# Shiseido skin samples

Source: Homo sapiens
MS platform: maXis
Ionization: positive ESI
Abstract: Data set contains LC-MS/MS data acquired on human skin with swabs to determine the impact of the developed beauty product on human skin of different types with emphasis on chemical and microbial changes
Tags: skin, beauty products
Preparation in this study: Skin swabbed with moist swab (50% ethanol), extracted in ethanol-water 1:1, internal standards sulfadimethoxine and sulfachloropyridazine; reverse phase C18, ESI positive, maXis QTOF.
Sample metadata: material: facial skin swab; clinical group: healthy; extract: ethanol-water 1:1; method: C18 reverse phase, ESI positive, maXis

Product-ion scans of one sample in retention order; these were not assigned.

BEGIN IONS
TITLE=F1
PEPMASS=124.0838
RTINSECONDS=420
124.0873 100
124.0347 20
END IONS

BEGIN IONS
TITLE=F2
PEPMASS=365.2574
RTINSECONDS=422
270.9177 100
228.2134 95
266.8508 92
308.2713 78
103.0756 70
227.2024 60
142.0794 55
317.1625 34
303.1043 27
END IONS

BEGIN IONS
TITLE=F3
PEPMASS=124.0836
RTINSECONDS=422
124.0871 100
99.5313 27
END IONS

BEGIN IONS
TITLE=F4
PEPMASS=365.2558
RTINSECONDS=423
363.2489 100
110.0702 70
158.1026 68
305.2409 68
300.8868 54
200.0535 35
351.1801 28
363.0997 25
361.2254 17
217.1998 16
286.0237 15
END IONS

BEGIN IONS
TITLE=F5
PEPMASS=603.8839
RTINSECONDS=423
255.2306 100
256.2368 21
601.5258 11
601.4008 10
275.1366 9
390.8478 8
556.3378 8
333.1965 7
343.2891 7
457.2758 7
485.3011 7
276.1520 7
111.0384 6
366.9701 6
471.3092 6
537.3046 6
191.1736 6
547.1630 6
583.6361 6
337.2003 6
181.0801 5
601.9153 5
END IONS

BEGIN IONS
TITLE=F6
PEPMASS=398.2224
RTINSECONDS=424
149.0223 100
233.1160 23
240.0989 19
268.0951 14
224.0665 10
269.0982 8
266.0786 7
150.0302 6
296.1285 6
369.1930 5
267.0869 4
239.1015 4
270.0737 4
198.0657 3
226.0802 3
234.1140 3
167.0393 3
241.1102 3
205.0798 3
197.1888 3
242.1597 3
253.0679 3
END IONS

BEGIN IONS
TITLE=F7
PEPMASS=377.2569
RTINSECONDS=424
131.0934 100
127.0728 88
287.0047 84
273.1206 83
163.0283 81
175.0768 63
339.1927 62
169.1560 58
259.0837 52
341.3096 48
340.8715 45
375.2556 45
351.1872 41
171.0119 32
123.0656 16
END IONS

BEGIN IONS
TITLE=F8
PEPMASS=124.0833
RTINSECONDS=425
124.0853 100
83.0569 9
END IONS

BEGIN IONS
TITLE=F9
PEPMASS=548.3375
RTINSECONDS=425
255.2335 100
545.3975 14
526.4882 12
545.8287 12
178.0981 11
147.1197 11
518.4739 10
133.0879 10
256.2357 9
393.2873 8
525.2863 8
208.1884 8
109.0954 7
516.2850 7
405.7358 7
111.1206 7
411.2548 7
536.5311 7
502.3905 7
155.0693 7
381.2799 7
510.2404 7
END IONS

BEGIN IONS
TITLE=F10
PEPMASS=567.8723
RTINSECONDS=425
255.2300 100
135.1229 25
519.1516 25
144.0797 25
540.8573 23
109.0991 22
414.2896 22
419.2186 21
256.2392 19
565.2993 19
553.9708 18
225.1618 18
491.9610 17
551.3539 17
473.2051 16
565.3843 16
161.1306 15
267.1806 15
431.2210 15
539.5068 15
531.3654 14
509.2403 14
END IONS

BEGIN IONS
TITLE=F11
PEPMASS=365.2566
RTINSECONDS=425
363.2993 100
332.2450 83
229.1487 82
149.1271 78
187.0017 67
252.9928 63
181.2053 22
310.9485 22
END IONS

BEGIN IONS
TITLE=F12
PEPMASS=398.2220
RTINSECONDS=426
149.0226 100
240.1011 33
268.0962 31
233.1167 19
266.0836 17
241.1037 15
252.0662 13
267.0819 11
354.1691 11
234.1170 8
285.0948 8
284.0903 7
369.1858 7
369.0694 6
363.3028 6
186.9683 6
211.0606 6
232.0735 6
296.8427 6
224.0595 6
314.1465 5
297.0714 5
END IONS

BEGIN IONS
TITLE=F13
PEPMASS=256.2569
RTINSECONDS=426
237.2212 100
219.2105 59
220.2128 55
102.0916 53
121.0991 49
191.9968 49
240.2484 49
125.0962 48
139.1013 48
178.1674 46
238.2291 45
127.1105 44
109.1014 43
121.9670 38
190.0125 38
83.0836 30
128.9814 11
159.0810 11
END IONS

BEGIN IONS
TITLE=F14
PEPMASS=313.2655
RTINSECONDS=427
250.1580 100
213.8799 82
163.1403 78
311.3584 72
149.1305 63
256.9992 63
95.0862 58
295.2677 55
290.1285 45
189.1074 26
196.1610 14
END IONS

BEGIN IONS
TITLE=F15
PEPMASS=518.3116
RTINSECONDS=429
255.2313 100
516.3354 11
507.4920 8
256.2336 8
515.8423 6
515.2562 5
147.0978 5
515.3135 4
211.2027 4
191.1860 4
516.2712 4
299.2558 3
515.3926 3
END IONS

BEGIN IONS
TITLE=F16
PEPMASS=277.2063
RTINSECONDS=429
218.1497 100
270.8897 74
81.0727 70
248.9341 30
258.2493 13
END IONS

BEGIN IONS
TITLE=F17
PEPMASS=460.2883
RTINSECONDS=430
255.2293 100
133.0827 26
256.2346 17
164.1549 16
227.0677 14
286.9702 13
299.1890 12
457.3415 12
457.7877 12
344.2807 11
235.1641 11
332.2228 11
191.1143 10
123.0786 10
396.1833 9
421.2301 9
458.3265 9
293.1818 8
337.2413 8
457.3095 8
458.3473 8
313.1709 8
END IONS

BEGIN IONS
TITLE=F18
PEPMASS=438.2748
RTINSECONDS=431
155.1010 100
404.1462 93
285.2511 88
354.3254 87
103.0723 86
232.1272 78
153.0531 77
338.2842 71
334.2063 68
329.2022 67
149.1552 66
323.1807 64
349.1759 60
306.2501 58
311.1858 58
255.2252 57
286.2480 53
239.0862 49
359.1226 49
367.1125 43
401.2563 42
184.9495 40
END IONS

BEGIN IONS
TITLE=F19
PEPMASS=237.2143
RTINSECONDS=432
219.2087 100
85.0643 24
135.1163 19
125.0953 15
109.1008 14
220.2118 12
83.0825 11
149.1310 11
231.0841 10
97.1013 10
82.9434 7
163.1435 6
END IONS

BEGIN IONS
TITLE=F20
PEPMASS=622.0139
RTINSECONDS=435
540.0001 100
619.3901 81
274.9312 63
245.9390 60
201.1742 44
267.9352 43
429.2805 40
477.9792 40
254.9216 40
513.7917 37
109.1000 37
620.3985 36
351.0110 35
511.7455 35
333.9680 35
173.0216 33
311.1821 33
312.0840 33
313.1426 33
524.2014 33
221.2272 33
248.9774 32
END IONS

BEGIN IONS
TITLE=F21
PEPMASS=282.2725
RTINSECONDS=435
208.8822 100
157.9214 98
135.1155 88
247.2449 87
97.1009 80
139.1420 70
265.2410 68
140.9572 52
END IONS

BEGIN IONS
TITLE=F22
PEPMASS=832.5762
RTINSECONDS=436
255.2330 100
103.0705 10
311.3033 10
256.2321 10
490.3217 10
284.1644 9
501.2010 9
141.1068 9
720.6498 9
297.1947 9
148.1022 9
343.2865 9
352.9301 9
752.6632 9
785.4658 8
385.1200 8
628.5672 8
829.5244 7
258.2415 7
381.2064 7
657.7320 7
755.3989 7
END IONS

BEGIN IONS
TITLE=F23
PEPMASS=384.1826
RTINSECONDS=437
355.2074 100
115.0759 97
204.1056 87
130.0513 80
339.2133 77
187.0408 74
89.0562 68
206.2002 67
161.0573 65
363.1200 54
381.2986 53
193.1927 44
119.0376 43
291.1043 39
272.0599 28
371.4071 23
379.7954 23
97.9196 15
175.9427 15
243.3076 15
292.1713 15
END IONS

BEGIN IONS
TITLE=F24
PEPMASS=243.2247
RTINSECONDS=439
191.1703 100
109.1015 75
95.0881 74
177.1458 73
85.0984 72
103.0707 48
122.1079 28
240.7695 23
END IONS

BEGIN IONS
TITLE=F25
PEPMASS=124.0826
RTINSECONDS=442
124.0862 100
105.0022 18
118.0336 17
98.0579 16
END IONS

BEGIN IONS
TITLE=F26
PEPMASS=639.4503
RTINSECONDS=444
255.2300 100
255.2648 40
256.2374 37
328.2199 30
95.0839 27
235.1573 27
301.6811 27
317.1707 24
224.9951 22
312.2948 22
89.0623 21
438.0081 19
311.3003 18
636.4012 18
295.2684 17
297.8038 16
405.2765 16
568.4780 16
431.0473 15
359.2347 14
454.3397 13
571.0875 13
END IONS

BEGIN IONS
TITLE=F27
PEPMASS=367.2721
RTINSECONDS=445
232.0869 100
109.0999 95
231.0479 94
349.1870 91
365.1090 76
307.1918 74
230.2038 73
203.0193 71
345.1972 66
321.8611 49
364.8982 41
302.1632 32
325.0829 22
217.0399 11
END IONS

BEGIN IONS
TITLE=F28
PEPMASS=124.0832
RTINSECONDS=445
124.0859 100
123.9627 15
123.0864 11
124.0361 8
END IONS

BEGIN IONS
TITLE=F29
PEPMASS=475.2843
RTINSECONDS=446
419.2398 100
420.2389 79
251.0475 78
363.1801 63
307.1078 49
252.0574 21
218.0998 18
291.1793 15
307.1818 15
364.1948 15
457.3654 14
363.2272 14
223.0637 13
381.1731 13
473.3506 13
398.2267 12
455.6922 12
473.2643 12
363.3956 11
255.2118 10
364.1724 10
313.2488 10
END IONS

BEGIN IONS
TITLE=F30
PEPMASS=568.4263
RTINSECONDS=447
255.2316 100
256.2358 19
103.0740 5
END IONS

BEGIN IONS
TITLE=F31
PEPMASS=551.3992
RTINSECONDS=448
255.2307 100
233.2312 12
95.0055 11
232.2021 11
153.0873 10
398.8613 10
497.2157 10
256.2589 9
313.3006 9
231.0542 9
254.2478 9
371.2226 9
376.3584 9
202.9637 8
498.2154 8
177.1137 8
148.1033 8
167.0017 7
280.9152 6
548.3564 6
549.0217 5
521.2838 5
END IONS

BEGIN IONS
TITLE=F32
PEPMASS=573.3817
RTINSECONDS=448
444.8070 100
378.3464 92
343.2211 88
552.7830 88
199.0979 84
221.0755 78
360.3620 76
557.0461 75
343.9428 74
232.8510 68
301.1809 64
312.3021 62
435.9118 58
283.1860 57
419.0825 57
309.2761 56
555.1296 54
519.2623 53
278.8987 50
337.2032 50
495.2177 49
313.2714 45
END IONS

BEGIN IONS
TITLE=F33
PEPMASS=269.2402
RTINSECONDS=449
233.2239 100
251.2340 69
252.2440 53
135.1140 31
171.1469 30
234.2370 24
85.1015 23
199.0535 22
121.1008 20
195.1753 20
200.1729 18
140.1154 18
129.0934 17
213.1894 16
167.1426 16
137.1279 8
83.8980 7
202.1245 4
181.1536 3
END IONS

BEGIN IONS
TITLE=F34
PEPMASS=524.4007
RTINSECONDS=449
255.2314 100
256.2341 14
255.2799 4
293.8643 3
END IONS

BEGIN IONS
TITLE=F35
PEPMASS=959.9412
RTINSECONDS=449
957.9976 100
482.0777 98
611.4359 69
780.3726 64
443.1702 63
528.7314 59
824.0071 57
882.5861 56
448.9331 53
695.4576 51
357.2032 47
785.7457 45
369.0030 44
453.3225 43
496.2174 43
348.1566 42
914.1876 38
845.9424 37
450.1827 30
718.2484 21
472.0706 16
413.2225 12
END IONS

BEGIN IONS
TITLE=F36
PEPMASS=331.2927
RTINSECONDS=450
287.1569 100
117.0705 65
137.0003 44
295.2899 39
311.2744 38
296.8170 36
290.8831 19
197.2286 15
END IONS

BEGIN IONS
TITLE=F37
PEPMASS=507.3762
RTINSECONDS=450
255.2297 100
311.2919 11
385.2823 9
251.1375 7
463.0925 7
255.3047 7
307.8994 7
187.1506 6
240.9208 6
289.1864 6
433.9397 5
139.0455 5
370.8451 5
420.9962 5
309.2646 5
298.1946 4
430.7947 4
256.2317 4
505.3045 4
471.2428 4
END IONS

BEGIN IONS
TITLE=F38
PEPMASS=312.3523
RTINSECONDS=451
85.1036 100
250.1480 48
185.1533 41
256.1127 32
111.0250 16
173.8694 16
205.2440 16
END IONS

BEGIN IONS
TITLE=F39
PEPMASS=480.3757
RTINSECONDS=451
255.2283 100
256.2331 18
257.2363 12
147.0960 6
281.8650 6
461.3748 6
444.6928 6
153.0875 6
478.3195 5
158.9897 5
103.0737 4
478.0605 4
189.0425 4
463.3504 4
478.3910 3
253.1666 3
END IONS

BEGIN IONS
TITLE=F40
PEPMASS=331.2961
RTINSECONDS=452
331.2979 100
329.2209 33
89.0783 32
178.9125 26
159.1216 24
166.1232 24
328.2994 23
271.2552 21
329.1914 18
274.8352 17
309.8738 17
272.8528 16
191.0609 16
312.8455 15
150.0600 14
END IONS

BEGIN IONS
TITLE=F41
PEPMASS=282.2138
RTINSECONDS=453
210.1330 100
113.0533 79
155.9717 70
END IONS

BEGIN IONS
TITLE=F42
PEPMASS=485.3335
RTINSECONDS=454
121.0995 100
93.0679 72
344.2198 72
467.3253 72
149.1253 68
231.1237 60
295.1972 59
423.3618 54
226.9573 53
305.2410 53
296.1992 52
235.1707 44
438.7890 23
468.2378 16
END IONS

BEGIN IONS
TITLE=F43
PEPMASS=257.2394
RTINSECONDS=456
126.9734 100
165.1657 91
103.0731 83
156.9945 69
141.0887 65
226.8797 63
123.1192 59
136.1166 54
233.8965 44
125.0776 43
251.9066 43
157.1552 41
END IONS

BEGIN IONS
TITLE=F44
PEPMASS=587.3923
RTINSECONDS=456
569.5278 100
584.8864 63
570.5367 34
313.2616 32
569.4500 28
429.3658 27
349.2198 24
506.3015 23
542.9931 22
301.1436 22
311.3250 19
529.0861 19
584.3638 19
155.0866 19
519.2679 19
288.1794 19
585.3824 18
552.4337 18
551.4083 18
299.1622 17
107.0807 16
311.3051 16
END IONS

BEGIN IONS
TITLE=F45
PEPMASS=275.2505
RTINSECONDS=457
257.2468 100
258.2488 34
260.0692 7
115.0738 6
240.2236 6
173.1575 6
187.1789 5
258.1968 5
95.0804 5
165.0158 5
270.0103 5
167.1453 5
259.2580 5
257.2923 4
252.9500 4
266.1388 3
END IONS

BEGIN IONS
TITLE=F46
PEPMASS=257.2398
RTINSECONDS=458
103.0730 100
89.0588 97
85.0962 52
131.1070 40
192.1882 39
251.9053 38
121.0983 35
222.0054 31
239.1535 31
167.1460 31
90.0602 30
95.0840 30
122.1052 29
171.0777 29
173.1495 28
145.1279 27
218.0662 27
139.1140 27
219.2045 24
252.9058 23
135.1043 21
183.1232 18
END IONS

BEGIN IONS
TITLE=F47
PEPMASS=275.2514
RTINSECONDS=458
257.2481 100
258.2504 63
252.9023 17
80.9562 17
219.1930 16
103.0758 14
188.1106 14
243.1433 12
101.0621 11
239.2345 10
217.0889 9
112.9751 3
208.1117 3
END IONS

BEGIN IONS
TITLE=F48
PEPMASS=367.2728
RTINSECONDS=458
184.8878 100
332.8662 67
351.2234 58
217.1960 48
231.0942 47
237.1074 47
301.2104 41
347.0126 39
229.9183 36
207.1052 35
333.2091 35
302.8826 34
365.2799 16
END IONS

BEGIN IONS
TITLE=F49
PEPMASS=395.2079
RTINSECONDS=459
393.2932 100
317.8579 36
107.9676 35
367.1928 35
375.2466 29
331.1733 21
370.1927 20
249.2225 20
313.1742 20
298.1173 20
349.1732 17
207.1784 11
352.9584 8
END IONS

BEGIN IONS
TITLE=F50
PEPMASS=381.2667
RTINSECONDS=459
242.0509 100
230.1668 81
379.3312 72
312.0580 67
267.2676 64
169.1946 59
269.1208 45
379.2563 42
END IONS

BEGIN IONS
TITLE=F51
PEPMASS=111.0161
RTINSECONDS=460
99.5126 100
107.5190 28
109.5147 18
97.0101 18
108.5140 16
100.5082 15
108.6063 8
END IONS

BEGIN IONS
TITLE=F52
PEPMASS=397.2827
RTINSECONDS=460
367.1935 100
240.2253 79
395.3745 64
272.8512 56
375.1917 52
323.2673 51
296.2929 48
377.3114 40
222.1065 38
381.3179 34
395.2834 27
303.2668 24
324.7935 18
END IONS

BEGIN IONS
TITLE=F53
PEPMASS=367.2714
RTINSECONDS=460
300.8988 100
149.0379 79
231.0952 53
254.8795 43
365.2575 42
END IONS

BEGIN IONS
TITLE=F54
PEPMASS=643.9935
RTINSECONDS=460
641.4191 100
642.4348 100
361.3787 86
391.3018 85
181.0974 73
121.0125 72
157.1240 60
458.8387 58
641.9375 58
641.2462 47
386.2416 44
609.4186 23
602.7106 16
335.2480 15
601.2780 13
609.3055 13
609.0954 12
END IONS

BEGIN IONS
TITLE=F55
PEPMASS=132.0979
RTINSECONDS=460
132.1018 100
113.9638 23
129.5076 23
86.0951 17
END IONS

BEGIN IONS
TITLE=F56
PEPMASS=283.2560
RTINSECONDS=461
265.2519 100
135.1137 67
210.1904 55
112.9782 51
247.2353 40
101.0569 40
209.1904 39
135.1434 38
111.1024 37
271.1637 36
265.2102 35
143.1021 34
154.1497 34
153.1289 33
191.1874 33
266.2865 31
239.8717 29
97.0969 28
225.2147 28
227.2055 27
154.1304 26
167.1494 24
END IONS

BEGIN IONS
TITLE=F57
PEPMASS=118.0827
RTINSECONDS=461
118.0865 100
81.9157 2
END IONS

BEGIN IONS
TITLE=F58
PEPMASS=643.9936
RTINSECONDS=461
641.3433 100
553.1498 83
455.3828 79
570.6929 77
641.9127 74
402.7237 67
641.4410 63
356.2248 63
641.9536 63
441.2896 59
297.2743 58
300.7840 57
626.9272 57
642.4197 47
640.6058 42
462.7525 39
629.4905 38
269.1689 37
497.9256 34
639.9512 23
141.1541 16
466.4242 16
END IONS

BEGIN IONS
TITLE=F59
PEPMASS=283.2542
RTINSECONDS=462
247.2423 100
265.2489 90
95.0847 89
129.0906 65
266.2548 65
139.1109 54
125.0965 52
185.1489 45
195.1741 42
191.1794 38
83.0875 34
196.1790 32
135.1235 30
242.2214 29
184.9457 28
205.1885 26
97.0988 25
179.1747 25
136.1340 24
165.1570 23
186.1593 23
151.1433 23
END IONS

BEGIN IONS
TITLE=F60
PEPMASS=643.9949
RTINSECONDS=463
644.0035 100
641.4432 33
133.0851 23
153.0007 19
382.7556 18
165.0651 18
341.2564 18
518.3376 17
601.1268 16
642.4232 15
466.4047 14
360.2627 13
406.3277 12
600.0498 12
392.3018 11
574.7791 11
395.0349 10
489.2970 9
495.9203 6
END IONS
